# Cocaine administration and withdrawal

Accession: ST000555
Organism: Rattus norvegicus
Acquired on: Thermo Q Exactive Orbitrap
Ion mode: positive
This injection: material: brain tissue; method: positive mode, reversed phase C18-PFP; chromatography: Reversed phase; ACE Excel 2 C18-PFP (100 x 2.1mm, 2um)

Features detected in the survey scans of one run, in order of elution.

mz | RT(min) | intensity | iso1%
291.1 | 3.31 | 3.1e4 | -
731.2 | 3.31 | 8.2e4 | -
744.2 | 3.31 | 6.0e4 | -
303.3 | 3.31 | 4.6e4 | -
95.3 | 3.31 | 4.3e4 | -
880.1 | 3.31 | 3.4e4 | -
275.2 | 3.31 | 3.1e4 | -
218.2 | 3.32 | 7.7e4 | -
661.1 | 3.32 | 4.7e4 | -
799.4 | 3.32 | 3.9e4 | -
794.4 | 3.33 | 1.1e5 | -
761.8 | 3.33 | 6.5e4 | 71
797.6 | 3.33 | 5.9e4 | -
939.8 | 3.33 | 5.6e4 | 33
832.4 | 3.33 | 4.6e4 | -
804.4 | 3.33 | 3.7e4 | -
868.2 | 3.33 | 3.2e4 | -
913.9 | 3.33 | 5.0e4 | 46
918.1 | 3.33 | 4.5e4 | 89
727.2 | 3.33 | 3.5e4 | -
462.4 | 3.33 | 3.3e4 | -
769.1 | 3.34 | 9.9e4 | 38
762.1 | 3.34 | 4.2e4 | -
727.6 | 3.34 | 4.0e4 | -
914.3 | 3.34 | 3.8e4 | 60
818.9 | 3.34 | 3.4e4 | -
808.3 | 3.35 | 4.4e4 | -
867.6 | 3.35 | 3.6e4 | -
914.9 | 3.35 | 3.6e4 | -
150.3 | 3.36 | 1.4e5 | -
782.5 | 3.36 | 1.1e5 | -
794.0 | 3.36 | 9.1e4 | -
703.1 | 3.36 | 7.3e4 | -
813.8 | 3.36 | 7.1e4 | -
800.7 | 3.36 | 5.9e4 | -
934.2 | 3.36 | 5.4e4 | -
280.2 | 3.36 | 4.7e4 | -
278.1 | 3.36 | 4.5e4 | -
754.7 | 3.36 | 4.4e4 | -
141.2 | 3.36 | 4.2e4 | -
350.3 | 3.36 | 3.9e4 | -
646.3 | 3.36 | 3.7e4 | 35
807.7 | 3.36 | 3.7e4 | -
683.4 | 3.36 | 3.6e4 | -
123.1 | 3.36 | 3.5e4 | -
876.2 | 3.36 | 3.4e4 | -
819.9 | 3.36 | 3.4e4 | -
722.2 | 3.36 | 3.4e4 | -
810.5 | 3.36 | 3.3e4 | -
197.1 | 3.36 | 1.1e5 | -
788.9 | 3.36 | 8.5e4 | -
800.2 | 3.36 | 4.2e4 | -
934.6 | 3.36 | 3.4e4 | -
702.6 | 3.37 | 7.8e4 | -
214.0 | 3.37 | 7.7e4 | -
707.4 | 3.37 | 6.7e4 | -
925.0 | 3.37 | 5.8e4 | -
897.7 | 3.37 | 4.5e4 | -
931.0 | 3.37 | 4.1e4 | -
698.7 | 3.37 | 3.6e4 | -
802.6 | 3.38 | 8.2e4 | -
839.8 | 3.38 | 8.2e4 | 49
645.1 | 3.38 | 5.8e4 | -
788.5 | 3.38 | 5.1e4 | -
894.9 | 3.38 | 3.9e4 | -
104.2 | 3.38 | 3.9e4 | -
317.3 | 3.38 | 3.8e4 | -
594.3 | 3.38 | 3.2e4 | -
655.7 | 3.38 | 3.1e4 | -
839.2 | 3.38 | 1.4e5 | -
95.7 | 3.38 | 1.1e5 | -
895.8 | 3.38 | 5.9e4 | 65
378.1 | 3.38 | 5.2e4 | 39
175.0 | 3.38 | 4.5e4 | -
948.4 | 3.38 | 4.5e4 | 87
805.3 | 3.38 | 4.5e4 | 56
806.7 | 3.38 | 3.2e4 | -
859.8 | 3.39 | 6.8e4 | -
802.2 | 3.39 | 6.1e4 | -
617.6 | 3.39 | 5.9e4 | -
791.5 | 3.39 | 3.9e4 | 71
313.2 | 3.40 | 1.1e5 | 32
757.4 | 3.40 | 9.0e4 | -
838.1 | 3.40 | 6.5e4 | -
837.3 | 3.40 | 5.5e4 | -
679.2 | 3.40 | 4.0e4 | 53
777.7 | 3.40 | 3.7e4 | -
613.5 | 3.40 | 3.3e4 | 55
760.6 | 3.40 | 1.3e5 | -
756.6 | 3.40 | 4.7e4 | -
961.9 | 3.40 | 4.6e4 | 37
971.7 | 3.40 | 3.4e4 | -
816.9 | 3.41 | 1.2e5 | -
790.8 | 3.41 | 5.0e4 | -
975.0 | 3.41 | 3.6e4 | -
874.2 | 3.41 | 3.0e4 | 83
818.2 | 3.42 | 1.3e5 | 20
184.2 | 3.42 | 1.1e5 | -
244.1 | 3.42 | 5.7e4 | -
584.3 | 3.42 | 4.4e4 | -
898.9 | 3.42 | 3.9e4 | -
947.5 | 3.42 | 3.7e4 | -
187.0 | 3.43 | 6.2e4 | -
754.4 | 3.43 | 3.8e4 | -
944.7 | 3.43 | 3.4e4 | -
881.7 | 3.43 | 1.0e5 | 40
377.2 | 3.43 | 5.9e4 | -
372.3 | 3.43 | 5.5e4 | 36
939.7 | 3.43 | 5.5e4 | 56
923.4 | 3.43 | 5.0e4 | -
474.0 | 3.43 | 3.5e4 | -
898.4 | 3.43 | 3.3e4 | 40
99.2 | 3.43 | 3.2e4 | -
918.8 | 3.44 | 1.1e5 | -
247.2 | 3.44 | 1.1e5 | -
263.9 | 3.44 | 9.2e4 | -
248.2 | 3.44 | 3.6e4 | -
918.2 | 3.45 | 5.6e4 | 56
975.6 | 3.45 | 4.1e4 | -
829.8 | 3.45 | 3.5e4 | -
725.4 | 3.45 | 3.3e4 | 72
208.2 | 3.46 | 5.5e4 | -
870.5 | 3.46 | 4.9e4 | -
891.8 | 3.46 | 4.4e4 | -
258.2 | 3.46 | 3.9e4 | -
335.3 | 3.47 | 1.4e5 | -
727.0 | 3.47 | 4.8e4 | 55
335.9 | 3.47 | 9.9e4 | -
318.2 | 3.47 | 4.0e4 | -
919.7 | 3.47 | 3.1e4 | -
311.0 | 3.48 | 6.5e4 | -
426.2 | 3.48 | 5.0e4 | -
352.2 | 3.48 | 3.9e4 | -
607.7 | 3.49 | 4.7e4 | -
831.0 | 3.49 | 4.2e4 | -
310.1 | 3.49 | 4.0e4 | -
774.1 | 3.49 | 3.9e4 | -
166.2 | 3.50 | 1.2e5 | -
884.0 | 3.50 | 1.1e5 | -
737.3 | 3.50 | 1.1e5 | -
449.8 | 3.50 | 8.2e4 | -
448.0 | 3.50 | 7.8e4 | -
384.9 | 3.50 | 7.2e4 | -
604.9 | 3.50 | 6.2e4 | -
960.2 | 3.50 | 5.9e4 | -
765.4 | 3.50 | 5.9e4 | -
758.7 | 3.50 | 5.8e4 | 69
89.3 | 3.50 | 5.5e4 | -
657.5 | 3.50 | 4.8e4 | -
415.2 | 3.50 | 4.6e4 | -
580.1 | 3.50 | 4.5e4 | 61
450.8 | 3.50 | 4.2e4 | 37
704.0 | 3.50 | 4.1e4 | -
756.2 | 3.50 | 3.7e4 | -
314.2 | 3.50 | 3.7e4 | -
757.6 | 3.50 | 3.6e4 | -
698.5 | 3.50 | 3.5e4 | -
566.3 | 3.50 | 3.2e4 | -
926.6 | 3.50 | 3.1e4 | -
767.1 | 3.50 | 1.4e5 | 34
448.8 | 3.50 | 1.3e5 | -
658.2 | 3.50 | 1.2e5 | 21
382.3 | 3.50 | 1.2e5 | -
136.2 | 3.50 | 1.1e5 | -
447.0 | 3.50 | 1.1e5 | -
603.9 | 3.50 | 9.5e4 | -
312.0 | 3.50 | 9.0e4 | -
602.9 | 3.50 | 8.7e4 | -
606.8 | 3.50 | 6.7e4 | -
241.0 | 3.50 | 6.7e4 | -
605.9 | 3.50 | 5.9e4 | -
579.1 | 3.50 | 5.9e4 | -
424.2 | 3.50 | 5.1e4 | -
240.1 | 3.50 | 4.7e4 | -
271.1 | 3.50 | 4.7e4 | -
767.8 | 3.50 | 4.4e4 | -
313.0 | 3.50 | 4.4e4 | -
417.2 | 3.50 | 4.4e4 | 43
468.8 | 3.50 | 4.2e4 | -
376.0 | 3.50 | 4.2e4 | -
777.4 | 3.50 | 3.7e4 | -
813.7 | 3.50 | 3.5e4 | -
741.5 | 3.50 | 3.4e4 | -
381.3 | 3.50 | 3.4e4 | -
297.0 | 3.50 | 3.4e4 | -
443.7 | 3.50 | 3.3e4 | -
672.8 | 3.50 | 3.2e4 | -
320.4 | 3.50 | 3.2e4 | -
655.6 | 3.50 | 3.1e4 | -
562.8 | 3.50 | 3.0e4 | -
270.0 | 3.51 | 1.1e5 | -
202.1 | 3.51 | 9.2e4 | -
423.2 | 3.51 | 8.1e4 | -
785.5 | 3.51 | 6.3e4 | -
747.3 | 3.51 | 6.0e4 | -
255.2 | 3.51 | 5.8e4 | -
436.8 | 3.51 | 5.5e4 | -
445.0 | 3.51 | 5.1e4 | -
632.9 | 3.51 | 4.5e4 | -
611.7 | 3.51 | 3.8e4 | -
